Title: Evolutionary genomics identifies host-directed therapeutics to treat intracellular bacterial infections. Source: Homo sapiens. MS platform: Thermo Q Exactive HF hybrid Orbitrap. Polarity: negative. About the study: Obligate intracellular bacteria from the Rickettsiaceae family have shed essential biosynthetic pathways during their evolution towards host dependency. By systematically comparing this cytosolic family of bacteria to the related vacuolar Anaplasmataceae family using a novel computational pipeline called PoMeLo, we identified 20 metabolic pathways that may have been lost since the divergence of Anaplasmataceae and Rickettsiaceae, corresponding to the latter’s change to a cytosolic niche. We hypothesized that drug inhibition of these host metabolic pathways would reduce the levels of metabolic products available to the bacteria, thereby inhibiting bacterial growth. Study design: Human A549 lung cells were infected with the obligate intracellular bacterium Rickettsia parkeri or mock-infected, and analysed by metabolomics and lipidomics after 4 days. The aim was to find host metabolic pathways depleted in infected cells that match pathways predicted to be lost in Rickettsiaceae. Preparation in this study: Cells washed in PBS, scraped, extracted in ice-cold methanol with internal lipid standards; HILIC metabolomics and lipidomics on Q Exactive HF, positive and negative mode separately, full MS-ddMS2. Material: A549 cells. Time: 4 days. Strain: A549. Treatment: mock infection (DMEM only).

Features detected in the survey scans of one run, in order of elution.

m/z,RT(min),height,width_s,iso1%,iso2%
587.508,11.18,2.7e5,17,-,-
645.451,11.18,2.6e5,17,-,-
409.245,11.18,2.6e5,9,-,-
523.001,11.18,2.0e5,10,49,-
353.216,11.18,1.9e5,11,-,-
445.261,11.19,4.5e5,43,-,-
271.091,11.19,1.8e5,8,-,-
920.759,11.20,6.0e5,8,-,-
242.176,11.20,4.8e5,8,-,-
340.211,11.20,2.5e5,13,-,-
301.791,11.20,2.3e5,17,-,-
558.329,11.20,2.0e5,8,-,-
331.267,11.20,7.2e5,120,23,-
276.992,11.20,7.0e5,13,-,-
361.163,11.20,4.2e5,14,-,-
349.236,11.20,2.6e5,10,-,-
508.985,11.20,2.3e5,11,-,-
311.206,11.20,2.3e5,8,-,-
394.289,11.20,1.9e5,8,-,-
440.998,11.21,4.2e5,15,-,-
363.252,11.21,4.2e5,14,21,-
455.014,11.21,3.2e5,9,-,-
946.774,11.22,7.6e5,9,-,-
351.252,11.22,5.4e5,16,-,-
625.451,11.23,2.0e5,10,49,-
972.789,11.25,5.6e5,10,-,-
945.770,11.25,2.9e5,8,-,-
893.683,11.27,4.7e5,68,-,-
973.792,11.28,3.5e5,11,-,-
878.667,11.29,3.8e5,13,-,-
948.826,11.29,2.2e5,4,-,-
968.815,11.30,1.9e5,5,-,-
951.826,11.31,5.2e5,5,62,28
965.841,11.31,6.6e5,5,69,-
941.792,11.31,2.3e5,7,69,47
971.785,11.33,1.9e5,10,-,-
998.805,11.34,4.6e5,10,70,-
1024.821,11.36,3.3e5,8,79,-
997.801,11.37,1.9e5,6,-,-
1050.836,11.39,2.1e5,13,71,-
